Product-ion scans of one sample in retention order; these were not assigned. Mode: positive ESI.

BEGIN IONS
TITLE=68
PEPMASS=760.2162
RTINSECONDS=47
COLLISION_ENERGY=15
760.2237 15
760.2104 12
505.1059 13
504.1024 13
431.0852 11
430.0873 23
417.0355 19
416.0387 12
415.0340 9
355.0711 10
343.0119 35
342.0202 12
342.0110 10
341.0151 46
328.9606 9
327.9644 10
326.9643 15
283.0518 24
283.0420 14
282.0493 61
281.0500 100
266.9980 14
222.0835 15
221.0829 25
208.0359 9
207.0343 21
207.0306 12
147.0661 19
END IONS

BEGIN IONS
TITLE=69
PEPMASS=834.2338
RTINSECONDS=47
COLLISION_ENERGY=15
834.2383 19
834.2249 6
579.1257 6
430.0902 13
416.0363 11
415.0360 13
358.0699 9
357.0662 35
356.0767 10
356.0682 50
355.0696 100
343.0157 5
341.0145 9
326.9673 19
283.0491 29
282.0537 16
282.0466 10
281.0497 44
268.9962 9
268.0014 7
267.9948 5
266.9984 40
223.0798 7
222.0858 10
221.0844 36
221.0775 9
207.0320 14
147.0658 11
END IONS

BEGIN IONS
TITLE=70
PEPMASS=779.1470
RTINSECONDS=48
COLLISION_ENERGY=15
779.1560 100
779.1404 99
777.4524 12
752.8246 20
737.8733 15
732.4201 16
714.2939 13
707.9109 43
703.6213 12
629.0346 15
628.1158 22
621.4115 12
593.8406 16
537.4861 16
537.2030 19
529.3832 21
523.4733 16
507.4525 19
495.3874 20
327.0757 15
299.2539 14
292.7634 15
273.3127 12
270.9872 17
205.1993 16
190.9759 24
178.8704 16
176.8760 11
END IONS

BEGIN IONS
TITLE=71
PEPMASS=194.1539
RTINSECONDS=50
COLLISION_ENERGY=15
194.1572 63
180.0786 59
179.1559 44
179.1507 83
179.0786 39
178.1255 46
176.1373 37
166.1600 59
165.0691 51
162.0945 83
151.1383 95
150.0887 46
137.0844 98
136.1201 44
130.0682 46
111.0689 46
110.0981 100
108.0690 56
END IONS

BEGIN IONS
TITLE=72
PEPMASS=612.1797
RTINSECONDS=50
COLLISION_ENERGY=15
553.5297 17
401.9903 18
401.9764 23
359.0666 26
358.0664 21
357.0714 34
357.0614 64
356.0730 65
356.0656 97
355.0847 29
355.0739 35
355.0644 27
335.9076 16
330.9590 22
312.3025 15
283.0499 42
282.0517 30
281.0489 28
269.0005 42
267.9937 33
267.0121 15
266.9991 100
265.0193 18
221.0825 94
149.0628 29
149.0425 29
147.0654 20
123.0844 15
END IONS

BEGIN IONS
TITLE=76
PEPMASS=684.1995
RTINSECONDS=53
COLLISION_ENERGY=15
684.2034 12
432.0850 5
431.0860 15
430.0855 15
430.0770 6
429.0857 57
402.9904 4
400.9817 16
357.0647 7
356.0675 12
355.0699 39
343.0137 24
342.0185 43
341.0162 100
327.9643 4
326.9606 4
324.9871 9
282.0512 4
281.0503 30
266.9968 23
225.0414 4
222.0859 6
221.0843 46
207.0348 24
207.0298 10
149.0452 10
148.0650 4
147.0662 15
END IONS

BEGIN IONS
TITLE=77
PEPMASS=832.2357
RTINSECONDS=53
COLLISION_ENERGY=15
832.2471 8
832.2296 10
503.1115 4
429.0871 12
417.0345 7
416.0323 4
415.0363 15
400.9835 7
358.0693 6
357.0702 15
356.0694 32
355.0685 100
342.0182 9
341.0254 4
341.0171 23
326.9662 9
324.9853 4
299.0565 4
295.1026 6
282.0520 17
281.0507 64
268.0005 7
266.9980 28
222.0839 7
221.0848 49
207.0317 13
149.0452 7
147.0655 20
END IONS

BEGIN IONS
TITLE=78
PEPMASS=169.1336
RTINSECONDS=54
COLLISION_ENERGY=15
169.1338 100
END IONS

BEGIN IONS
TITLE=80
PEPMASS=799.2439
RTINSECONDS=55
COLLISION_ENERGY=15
774.6683 71
729.9437 55
710.2504 77
665.8420 77
653.1059 66
642.3052 56
637.9175 67
630.0762 61
611.6866 57
608.4005 62
599.8080 57
580.0125 59
571.5782 62
560.8292 54
486.3675 63
482.1159 59
452.3210 74
425.4930 70
394.8615 72
394.0464 54
389.1515 60
386.7373 53
372.2706 59
319.2974 61
315.6978 54
283.7359 100
257.3112 64
146.8774 55
END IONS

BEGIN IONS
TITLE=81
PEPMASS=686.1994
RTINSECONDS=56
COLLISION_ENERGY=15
686.1981 48
432.0854 29
431.0831 86
430.0845 38
429.0889 27
402.9766 26
357.0671 70
356.0698 32
355.0693 60
343.0129 66
342.0175 87
341.0215 79
341.0130 54
326.9785 26
324.9870 35
283.0444 21
282.0490 19
281.0522 43
267.9989 37
266.9991 43
225.0390 18
223.0840 29
223.0780 19
222.0872 32
221.0844 60
207.0320 100
149.0446 20
147.0652 49
END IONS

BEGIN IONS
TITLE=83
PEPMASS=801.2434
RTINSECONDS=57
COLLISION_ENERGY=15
799.1862 52
795.3891 84
787.1957 80
728.4556 57
710.4124 45
688.1348 70
673.5284 100
665.4103 48
660.2789 48
586.4696 52
540.6835 50
509.4461 50
494.2197 61
486.5553 43
464.7303 43
452.3113 52
451.5540 84
403.6668 82
395.2681 82
354.3690 70
352.7498 55
320.2954 43
267.2581 64
243.0857 43
176.8788 86
146.1022 59
139.9160 59
117.0890 77
END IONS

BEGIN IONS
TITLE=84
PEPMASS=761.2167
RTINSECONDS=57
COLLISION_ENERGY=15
761.2136 11
505.1153 15
504.1079 15
432.0865 16
431.0877 23
416.0321 20
415.0406 24
403.9825 10
357.0676 12
355.0698 12
344.0145 24
343.0268 16
343.0115 20
342.0237 19
342.0137 19
341.0196 17
341.0101 10
328.9625 12
326.9794 11
326.9638 26
283.0465 39
282.0508 88
281.0500 100
223.0786 15
221.0839 47
207.0334 13
149.0640 13
147.0681 19
END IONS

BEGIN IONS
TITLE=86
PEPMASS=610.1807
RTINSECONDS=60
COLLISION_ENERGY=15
610.1769 4
489.5778 4
487.5370 5
418.9863 4
415.0385 6
400.9895 5
400.9785 13
384.9558 4
357.0669 14
357.0201 5
356.0807 5
356.0678 38
355.0703 100
331.9476 5
326.9633 15
283.0520 5
282.0511 19
281.0488 48
268.9975 10
268.0031 9
266.9991 45
222.0878 8
222.0820 12
221.0848 64
207.0333 5
203.8248 4
198.7978 4
147.0669 27
END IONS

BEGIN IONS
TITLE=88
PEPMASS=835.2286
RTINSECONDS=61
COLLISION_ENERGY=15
835.2399 14
835.2232 11
563.4932 16
537.4755 11
431.0786 11
402.9805 24
359.0752 10
358.0722 32
357.0653 56
356.0692 15
356.0612 17
355.0674 100
343.0170 19
341.0165 16
283.0545 19
283.0476 36
282.0574 11
282.0491 30
281.0585 17
281.0513 49
268.9994 33
266.9976 29
223.0817 16
222.0832 15
221.0849 49
207.0334 25
147.0660 39
101.0626 12
END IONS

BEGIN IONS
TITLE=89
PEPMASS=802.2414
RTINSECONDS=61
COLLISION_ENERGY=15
774.6507 43
751.4691 31
707.4658 30
681.5474 100
681.4645 25
663.4225 25
649.8576 23
630.4739 54
624.1094 23
618.6205 25
603.7708 48
591.5312 42
560.9897 27
549.4872 40
537.0557 32
519.4146 23
519.0848 47
484.1092 27
476.4023 28
467.1701 41
465.6533 28
455.7555 28
418.8711 40
356.7664 28
199.0976 28
135.1150 23
124.0719 26
116.8372 27
END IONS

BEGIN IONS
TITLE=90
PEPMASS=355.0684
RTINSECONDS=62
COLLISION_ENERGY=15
341.0208 21
339.1917 18
338.2025 14
327.0033 46
326.9870 27
325.9839 17
325.3333 16
324.9903 29
324.9825 40
305.3048 14
294.2787 33
285.0078 18
270.0020 20
269.0295 15
268.9907 14
268.0016 24
267.0011 33
266.2981 18
251.9708 39
250.9650 100
243.1799 15
222.9366 20
189.1249 23
179.1171 21
163.1152 26
130.0853 17
122.0616 14
108.8857 55
END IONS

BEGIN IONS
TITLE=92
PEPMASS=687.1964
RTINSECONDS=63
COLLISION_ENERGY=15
556.5156 13
435.4091 15
432.0861 22
431.0875 33
430.0895 40
402.9803 16
386.9547 13
358.0661 13
357.0662 29
356.0851 13
356.0706 16
355.0659 28
346.8664 12
344.0166 19
343.0147 100
342.0154 50
341.0169 70
283.0483 34
282.0548 18
281.0472 18
270.2485 14
267.0006 13
223.0808 25
221.0836 35
209.0251 25
207.0319 37
147.0647 34
106.0841 13
END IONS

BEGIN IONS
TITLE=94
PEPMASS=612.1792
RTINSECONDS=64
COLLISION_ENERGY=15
579.5422 11
527.2941 19
402.9824 18
401.9801 25
400.9889 13
358.0711 32
358.0638 26
357.0695 49
357.0566 13
356.0691 100
355.0675 38
328.9530 20
313.2665 14
286.0119 18
283.2662 19
283.0444 46
282.0492 13
281.0470 72
268.9943 43
267.9984 16
266.9994 95
251.9651 17
223.0813 24
221.0823 52
207.0354 14
151.0425 26
147.0657 26
125.1497 21
END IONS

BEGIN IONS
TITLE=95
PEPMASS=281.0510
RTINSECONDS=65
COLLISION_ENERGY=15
266.9969 50
266.0200 41
265.0208 91
258.0565 45
253.9455 39
252.9458 48
251.9665 50
250.9662 56
241.9860 42
240.2324 46
220.1683 41
218.1534 41
207.0316 97
205.0120 50
203.0529 61
202.9956 65
195.0900 74
192.9779 100
191.9980 39
178.9633 65
174.0521 43
140.9626 39
140.0919 48
134.9941 52
134.1016 39
108.9934 52
108.0568 72
106.0734 46
END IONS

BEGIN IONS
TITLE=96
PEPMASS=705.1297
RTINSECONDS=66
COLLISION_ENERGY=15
705.1287 100
699.4450 8
693.9890 8
647.2089 8
608.3986 6
607.3914 6
592.4387 6
590.8880 6
495.2583 10
450.0993 12
400.1415 8
397.7353 6
379.2566 9
355.2597 7
328.9898 6
327.1727 8
325.1016 10
283.2719 5
276.1579 6
272.6978 6
270.2392 9
270.2191 12
268.9966 7
231.7948 11
176.8773 11
142.0648 9
113.0348 13
112.8946 8
END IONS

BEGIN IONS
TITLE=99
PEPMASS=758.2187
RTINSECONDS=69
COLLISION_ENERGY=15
758.2202 15
504.1053 12
503.1062 11
431.0849 5
430.0880 9
429.0853 17
417.0325 4
416.0375 8
415.0336 21
357.0665 5
356.0642 5
355.0693 18
342.0177 12
341.0172 61
326.9641 22
324.9864 7
299.0630 5
284.0493 5
283.0508 6
282.0510 37
281.0501 100
267.9966 4
266.9984 15
222.0862 6
221.0836 28
207.0305 16
149.0461 10
147.0655 18
END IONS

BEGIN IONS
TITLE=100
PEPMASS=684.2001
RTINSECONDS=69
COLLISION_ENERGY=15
684.2007 14
431.0902 10
431.0790 5
430.0875 17
429.0868 50
400.9822 10
357.0662 4
356.0663 10
355.0693 34
343.0164 12
342.0156 31
341.0164 100
340.3001 5
340.2899 6
339.2858 16
338.2767 7
337.2740 11
337.2672 5
324.9871 19
295.1042 6
282.0522 8
281.0489 20
266.9973 30
225.0417 8
222.0855 7
221.0839 42
207.0315 41
147.0665 15
END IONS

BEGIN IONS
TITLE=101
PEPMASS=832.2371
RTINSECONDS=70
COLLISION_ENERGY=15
832.2370 14
503.0988 4
430.0861 6
429.0874 10
416.0374 4
415.0392 11
415.0302 4
401.9827 5
400.9839 4
358.0685 4
357.0743 6
357.0630 10
356.0691 25
355.0695 100
342.0182 10
341.0147 19
327.9658 5
326.9639 6
283.0475 5
282.0498 17
281.0489 47
268.9950 7
267.9966 5
266.9974 22
222.0853 4
221.0837 47
207.0331 6
147.0664 24
END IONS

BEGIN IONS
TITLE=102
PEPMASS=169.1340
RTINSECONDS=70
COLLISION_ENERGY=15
169.1316 46
165.0666 37
158.1127 49
154.0797 23
151.0522 27
141.0693 27
139.0548 100
135.0153 24
129.0927 61
128.0620 33
127.0566 97
127.0502 51
END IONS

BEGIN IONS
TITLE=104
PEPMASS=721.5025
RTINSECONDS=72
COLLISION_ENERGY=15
721.5029 100
716.6831 5
710.6943 6
703.8701 5
685.7247 10
617.8979 7
600.5139 5
578.9574 6
574.3699 5
567.8635 6
553.0944 5
436.3048 5
432.7900 6
423.3150 5
381.0196 5
366.7532 5
340.3127 5
339.2850 8
313.2720 9
298.1953 6
293.2072 5
285.1809 7
202.1070 7
196.8943 6
186.2296 5
185.1302 5
107.0874 6
105.9338 5
END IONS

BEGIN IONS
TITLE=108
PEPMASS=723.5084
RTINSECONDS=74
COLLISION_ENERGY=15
723.5024 17
686.4354 9
685.4330 100
664.5195 11
579.4977 8
428.2971 9
417.2794 11
367.7624 8
367.2653 9
366.3295 9
341.3002 9
339.2879 22
337.2653 10
314.2736 15
282.0548 8
281.0487 10
266.9966 8
256.1811 11
228.1255 12
216.1226 24
207.0276 13
202.1044 9
197.1702 91
197.0886 13
167.0898 11
165.1277 25
159.0818 14
105.0700 12
END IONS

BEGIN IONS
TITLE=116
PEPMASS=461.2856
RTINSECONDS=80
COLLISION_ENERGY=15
461.2857 100
376.2638 1
END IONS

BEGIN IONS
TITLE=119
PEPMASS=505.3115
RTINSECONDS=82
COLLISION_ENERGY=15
505.3117 100
END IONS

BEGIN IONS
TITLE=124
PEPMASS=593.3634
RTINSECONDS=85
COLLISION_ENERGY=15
593.3636 100
269.0075 2
END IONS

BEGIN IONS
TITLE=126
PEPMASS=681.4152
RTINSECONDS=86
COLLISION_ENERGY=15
681.4156 100
649.1002 1
429.0864 2
400.9841 1
355.0685 2
341.0171 3
281.0496 1
266.9989 1
221.0826 1
207.0327 1
END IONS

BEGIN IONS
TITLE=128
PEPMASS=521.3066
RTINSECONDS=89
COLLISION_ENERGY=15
521.3063 100
497.0730 1
463.9102 1
434.2080 1
423.0550 1
406.4278 1
396.2405 1
386.2776 1
381.4264 1
381.2897 1
360.3127 1
358.4324 1
354.7010 1
341.9711 1
326.1704 1
293.2279 1
290.8508 1
290.2516 1
284.2063 1
283.0619 1
270.7220 1
197.0323 1
175.1507 1
169.8710 1
166.9498 1
152.9333 1
147.0666 1
118.0482 1
END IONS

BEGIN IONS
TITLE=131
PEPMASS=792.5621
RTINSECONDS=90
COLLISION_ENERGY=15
792.5620 100
790.9741 35
784.0415 6
783.5482 7
776.5342 8
775.5328 9
746.4461 5
663.0450 7
626.9209 6
626.5090 6
625.5200 16
625.5024 10
624.5083 44
623.5015 73
623.4795 6
609.4186 6
535.6366 8
523.4688 10
503.3197 6
405.1621 6
339.2852 8
194.0568 5
145.1054 6
133.0845 21
133.0785 25
133.0740 20
131.0845 7
103.0559 7
END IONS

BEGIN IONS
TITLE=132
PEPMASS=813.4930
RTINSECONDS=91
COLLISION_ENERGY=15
813.4917 100
810.7137 1
805.5409 2
776.7098 1
767.7047 1
738.9885 2
707.9752 2
706.4876 1
701.0857 1
627.5450 2
627.5240 2
626.5300 1
625.5192 2
625.5073 3
624.4936 1
616.3347 1
429.1354 1
405.1561 2
361.2732 1
341.3034 1
339.2870 1
220.2139 1
177.1108 1
146.1071 1
133.0863 3
133.0624 1
124.0756 1
102.9306 1
END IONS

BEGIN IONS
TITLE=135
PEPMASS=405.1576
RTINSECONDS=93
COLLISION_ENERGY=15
405.1558 48
397.9645 29
397.7935 26
388.2543 22
368.2008 29
367.1884 100
351.0316 22
348.2072 22
344.1626 31
341.2343 31
327.2166 39
322.2103 40
321.2114 20
305.2292 52
293.1816 31
279.2318 21
259.0448 41
250.9119 26
239.1860 21
233.0837 29
221.1312 26
195.1209 27
191.0373 24
177.0293 26
145.1005 27
132.0924 21
128.0604 23
110.0112 21
END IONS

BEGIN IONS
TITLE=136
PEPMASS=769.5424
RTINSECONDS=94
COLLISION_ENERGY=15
769.5356 15
751.4626 12
647.4869 15
645.4750 19
640.5187 10
601.5130 11
600.5045 36
599.5045 100
599.4846 13
597.4853 17
579.5345 16
579.5192 35
578.5357 9
578.5251 38
577.5267 13
577.5057 20
406.1527 9
405.1542 20
373.2712 10
341.2413 8
283.2073 12
195.0031 63
184.0747 24
176.9914 11
158.0807 13
135.1168 12
133.1040 8
102.0678 9
END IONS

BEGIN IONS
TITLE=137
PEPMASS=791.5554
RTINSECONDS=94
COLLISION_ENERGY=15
791.5673 5
669.4718 2
605.5430 2
604.5362 7
603.5313 22
602.5236 3
602.5116 3
601.5175 11
601.5031 3
185.0777 5
184.0732 100
125.0008 9
END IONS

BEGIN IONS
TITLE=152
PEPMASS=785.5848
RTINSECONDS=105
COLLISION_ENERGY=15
785.5844 8
185.0766 7
184.0735 100
125.0003 6
END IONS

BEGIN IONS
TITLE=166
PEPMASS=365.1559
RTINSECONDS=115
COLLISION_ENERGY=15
365.1551 100
356.8339 3
350.3806 2
326.9675 4
320.8669 2
310.2784 2
309.2799 4
309.2726 4
309.0676 2
285.9794 3
259.1393 2
247.1610 2
232.1341 5
222.1478 3
218.0954 3
213.0622 2
205.0462 3
199.1136 3
196.1725 4
191.0877 3
179.0369 2
172.0983 4
149.0559 2
139.9732 2
133.1015 2
127.0598 2
109.1031 4
100.8652 5
END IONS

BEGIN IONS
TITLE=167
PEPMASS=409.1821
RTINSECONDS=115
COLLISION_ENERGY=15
409.1817 100
404.1194 1
396.1693 1
368.2426 1
367.1112 1
351.1502 1
343.1928 1
341.1714 1
319.1974 1
318.9320 1
314.1765 1
295.1886 1
278.6920 1
256.8821 1
225.1579 1
214.1202 1
210.0656 1
201.0450 1
191.1820 1
173.0617 1
148.1124 1
136.0731 2
135.1164 2
131.0822 1
121.1006 1
119.0919 1
111.9094 1
105.0683 1
END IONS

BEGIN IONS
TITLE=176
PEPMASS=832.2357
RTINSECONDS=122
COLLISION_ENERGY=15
832.2429 4
417.0289 2
415.0362 3
357.0658 7
356.0722 4
356.0653 4
355.0697 23
341.0183 6
282.0491 3
281.0514 21
267.0012 4
266.9946 4
222.0881 3
221.0835 13
185.0779 4
184.0734 100
147.0646 5
125.0001 3
END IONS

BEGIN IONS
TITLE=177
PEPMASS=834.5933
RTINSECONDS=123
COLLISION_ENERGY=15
834.5865 13
594.4504 2
579.1201 2
503.1056 3
417.0365 2
416.0331 3
415.0297 3
357.0667 12
356.0711 18
356.0606 4
355.0748 7
355.0661 11
343.0186 3
341.0153 6
337.2709 2
282.0531 3
281.0512 14
268.9943 4
268.0055 4
266.9979 6
222.0853 5
221.0845 10
185.0784 8
185.0711 4
184.0728 100
149.0627 3
147.0634 3
125.0017 10
END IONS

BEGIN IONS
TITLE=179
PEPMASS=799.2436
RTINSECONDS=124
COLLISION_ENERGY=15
783.5457 4
759.4533 4
743.4506 9
740.4559 5
739.4733 5
739.4449 16
720.7036 4
719.3489 4
695.2877 7
691.5248 4
648.0139 5
625.0728 4
579.1431 4
578.5336 5
578.5182 4
537.4837 5
524.4699 3
414.2707 3
390.1968 5
376.1525 4
341.9024 3
331.0270 3
274.8673 10
185.0785 4
184.0729 100
163.0125 6
125.0042 4
124.9991 5
END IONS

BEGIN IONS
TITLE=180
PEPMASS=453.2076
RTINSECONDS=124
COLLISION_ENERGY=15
453.2078 100
439.2808 1
436.3898 2
421.3200 2
403.2451 2
370.0909 2
352.3591 3
352.2155 1
315.2778 2
313.6771 1
313.2747 2
312.2505 2
311.2004 2
284.1295 2
270.7996 3
263.1392 2
200.1427 2
177.1610 2
176.1471 1
174.8892 2
156.0838 2
155.0072 1
148.0032 2
131.1317 2
120.9816 2
110.0599 2
105.0719 2
102.8663 2
END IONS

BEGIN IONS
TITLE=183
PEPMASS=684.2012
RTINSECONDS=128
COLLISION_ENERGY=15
684.2020 16
431.0818 12
430.0880 24
429.0869 57
400.9828 8
359.0222 5
357.0669 5
356.0695 10
355.0683 36
343.0147 14
342.0274 5
342.0182 31
341.0174 100
325.9846 9
324.9903 5
282.0548 7
281.0505 33
268.0022 5
266.9991 27
225.0428 6
223.0829 9
222.0912 7
222.0820 5
221.0847 46
207.0307 36
184.0741 8
149.0448 11
147.0654 20
END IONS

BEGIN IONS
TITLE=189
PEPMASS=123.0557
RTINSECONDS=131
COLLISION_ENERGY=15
123.0550 100
111.1693 5
END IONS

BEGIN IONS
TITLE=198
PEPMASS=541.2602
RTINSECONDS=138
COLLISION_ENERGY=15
541.2587 100
526.2773 2
526.2455 1
495.9433 2
490.7330 1
485.2628 2
450.4992 1
419.0340 2
401.2652 1
399.3047 1
381.9093 1
332.8376 1
328.9584 2
325.0774 1
321.1451 1
313.2166 1
285.0450 2
215.1402 1
192.1432 2
185.2129 2
184.0751 7
184.0693 3
171.1188 2
159.1198 2
133.0870 3
125.0009 2
107.0797 1
105.0719 3
END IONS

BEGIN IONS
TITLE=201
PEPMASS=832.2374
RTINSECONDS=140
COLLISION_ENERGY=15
832.2405 3
429.0844 3
415.0368 3
415.0289 2
357.0698 5
356.0719 7
355.0689 24
341.0163 7
326.9639 4
282.0486 5
281.0519 17
266.9986 8
222.0893 2
221.0850 10
207.0332 4
185.0767 6
184.0734 100
147.0648 6
125.0001 6
END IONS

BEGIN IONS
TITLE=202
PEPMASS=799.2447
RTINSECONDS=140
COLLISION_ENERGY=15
780.5197 3
766.3618 3
764.2819 4
760.4233 4
741.4785 5
739.4711 10
739.4495 5
730.1573 5
699.1823 4
694.5704 4
688.5138 3
668.2894 4
619.4650 7
576.2334 4
565.5141 4
474.2451 3
459.2461 4
385.7456 5
347.2220 3
341.2798 4
322.8889 4
202.1188 4
185.0755 11
184.0734 100
167.0637 5
155.0098 4
133.0763 3
111.0434 5
END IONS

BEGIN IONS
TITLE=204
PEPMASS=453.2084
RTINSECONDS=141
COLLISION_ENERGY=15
453.2079 100
443.0303 1
436.3903 1
436.3452 1
429.2430 1
397.2703 1
393.0423 1
379.7905 1
375.3093 1
350.2411 1
328.1582 1
324.3331 1
313.2700 9
302.9773 1
282.6998 1
273.1827 1
273.1201 1
267.9522 1
250.9110 1
242.1762 1
241.0584 1
201.1318 1
135.1142 1
120.0834 1
119.0886 1
112.8947 1
111.0791 1
103.0391 1
END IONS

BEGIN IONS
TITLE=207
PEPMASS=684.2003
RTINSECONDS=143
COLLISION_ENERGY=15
684.1984 11
431.0857 14
430.0883 15
429.0875 38
401.9804 7
400.9808 9
357.0671 8
356.0672 8
355.0690 46
343.0144 17
342.0230 14
342.0157 19
341.0159 100
324.9893 6
324.9825 7
281.0494 14
268.9936 4
267.9989 8
267.0006 32
225.0401 4
223.0829 4
221.0901 9
221.0847 39
207.0329 46
184.0735 11
149.0461 5
148.0642 4
147.0663 17
END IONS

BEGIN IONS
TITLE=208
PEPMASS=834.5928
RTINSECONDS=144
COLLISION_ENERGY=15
834.6039 7
834.5895 13
415.0361 3
401.9827 3
358.0666 4
357.0711 9
357.0637 6
356.0710 6
355.0792 3
355.0675 15
341.0129 3
283.0457 3
282.0499 6
281.0526 17
268.9940 3
267.9996 5
266.9984 8
223.0810 4
222.0825 3
221.0826 10
209.0299 3
207.0325 6
185.0768 9
184.0741 100
149.0441 3
147.0657 3
125.0032 3
124.9994 3
END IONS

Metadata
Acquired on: Waters SYNAPT G2-S
